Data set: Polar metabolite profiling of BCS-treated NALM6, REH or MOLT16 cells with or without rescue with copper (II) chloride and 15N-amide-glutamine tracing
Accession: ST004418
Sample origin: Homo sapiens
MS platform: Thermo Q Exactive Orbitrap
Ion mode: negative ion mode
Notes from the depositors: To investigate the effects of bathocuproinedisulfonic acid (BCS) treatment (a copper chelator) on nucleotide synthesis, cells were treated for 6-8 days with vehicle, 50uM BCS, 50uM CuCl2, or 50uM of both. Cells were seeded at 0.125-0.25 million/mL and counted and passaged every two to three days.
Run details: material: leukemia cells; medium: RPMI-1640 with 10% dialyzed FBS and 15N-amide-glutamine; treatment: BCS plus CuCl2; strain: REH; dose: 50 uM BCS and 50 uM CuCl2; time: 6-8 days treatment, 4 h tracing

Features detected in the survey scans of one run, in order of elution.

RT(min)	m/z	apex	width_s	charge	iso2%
11.94	144.947	1.8e5	13	-	-
11.94	319.995	1.7e5	9	-	-
11.97	364.053	1.6e6	15	1	-
11.97	296.027	8.9e5	21	-	-
11.97	278.016	7.4e5	21	-	-
11.97	110.972	5.3e5	18	-	-
11.97	273.007	4.5e5	13	-	-
11.97	202.943	4.0e5	13	-	-
11.97	265.021	4.0e5	18	-	-
11.97	154.949	3.8e5	12	-	-
11.97	319.985	2.8e5	16	-	-
11.97	132.000	2.1e5	13	-	-
11.97	166.976	1.9e5	12	-	-
11.99	89.010	3.2e5	12	-	-
11.99	221.939	3.2e5	15	-	-
11.99	376.895	2.4e5	12	-	-
11.99	322.023	2.1e5	13	-	-
11.99	203.021	1.7e5	16	-	-
12.01	510.958	1.5e6	3	1	-
12.01	276.988	4.7e5	3	-	-
12.01	605.005	4.5e5	3	-	-
12.01	229.987	4.1e5	3	-	-
12.01	260.994	3.3e5	3	-	-
12.01	509.962	3.3e5	4	-	-
12.01	350.976	3.0e5	3	-	-
12.01	602.989	2.0e5	6	-	-
12.01	588.936	1.9e5	3	-	-
12.02	210.973	1.3e6	13	-	-
12.02	200.967	5.7e5	13	-	-
12.02	270.940	2.3e5	18	-	-
12.02	309.047	2.0e5	20	-	-
12.04	287.954	2.7e5	12	-	-
12.04	96.960	1.1e6	7	-	-
12.04	209.977	3.4e5	12	-	-
12.04	270.993	1.9e5	18	-	-
12.07	288.950	1.0e6	14	-	-
12.07	72.993	2.5e5	9	-	-
12.09	99.009	5.6e5	294	-	-
12.09	88.992	3.1e5	16	-	-
12.09	261.073	2.2e5	13	-	-
